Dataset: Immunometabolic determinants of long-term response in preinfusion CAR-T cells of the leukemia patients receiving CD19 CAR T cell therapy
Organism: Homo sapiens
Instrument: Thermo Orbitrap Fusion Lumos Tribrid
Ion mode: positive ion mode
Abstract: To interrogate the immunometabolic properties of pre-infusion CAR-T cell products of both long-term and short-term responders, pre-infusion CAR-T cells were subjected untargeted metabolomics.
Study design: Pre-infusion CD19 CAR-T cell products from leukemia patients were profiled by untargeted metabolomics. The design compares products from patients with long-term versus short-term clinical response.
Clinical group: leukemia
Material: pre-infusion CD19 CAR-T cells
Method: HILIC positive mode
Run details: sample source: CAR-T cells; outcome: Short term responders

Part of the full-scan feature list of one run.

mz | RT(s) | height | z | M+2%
95.274 | 544 | 1.4e5 | - | -
425.062 | 544 | 1.2e5 | - | -
312.129 | 544 | 1.2e5 | - | -
241.071 | 544 | 1.2e5 | - | -
372.979 | 544 | 1.1e5 | - | -
262.092 | 544 | 9.7e4 | - | -
265.092 | 545 | 7.3e5 | - | -
404.176 | 545 | 6.8e5 | 1 | -
73.028 | 545 | 6.6e5 | - | -
161.044 | 545 | 6.2e5 | - | -
282.119 | 545 | 5.5e5 | - | -
83.060 | 545 | 5.1e5 | - | -
87.044 | 545 | 4.8e5 | - | -
143.034 | 545 | 3.5e5 | - | -
156.042 | 545 | 2.7e5 | - | -
113.023 | 545 | 2.2e5 | - | -
163.060 | 545 | 1.7e5 | - | -
557.147 | 545 | 1.6e5 | - | -
234.097 | 545 | 1.4e5 | - | -
196.082 | 545 | 1.4e5 | - | -
81.033 | 545 | 1.3e5 | - | -
298.113 | 545 | 1.3e5 | - | -
229.071 | 545 | 1.2e5 | - | -
95.013 | 545 | 9.7e4 | - | -
313.113 | 545 | 9.7e4 | - | -
74.096 | 545 | 1.2e6 | - | -
228.020 | 545 | 9.5e5 | - | -
734.256 | 545 | 4.3e5 | - | -
295.103 | 545 | 4.0e5 | - | -
390.161 | 545 | 3.2e5 | - | -
214.092 | 545 | 3.0e5 | - | -
239.106 | 545 | 2.4e5 | - | -
178.283 | 545 | 2.3e5 | - | -
273.037 | 545 | 1.4e5 | - | -
144.982 | 545 | 1.2e5 | - | -
175.144 | 545 | 9.8e4 | - | -
537.166 | 546 | 3.3e5 | - | -
381.123 | 546 | 3.3e5 | - | -
122.081 | 546 | 3.2e5 | - | -
773.148 | 546 | 3.1e5 | 1 | 49
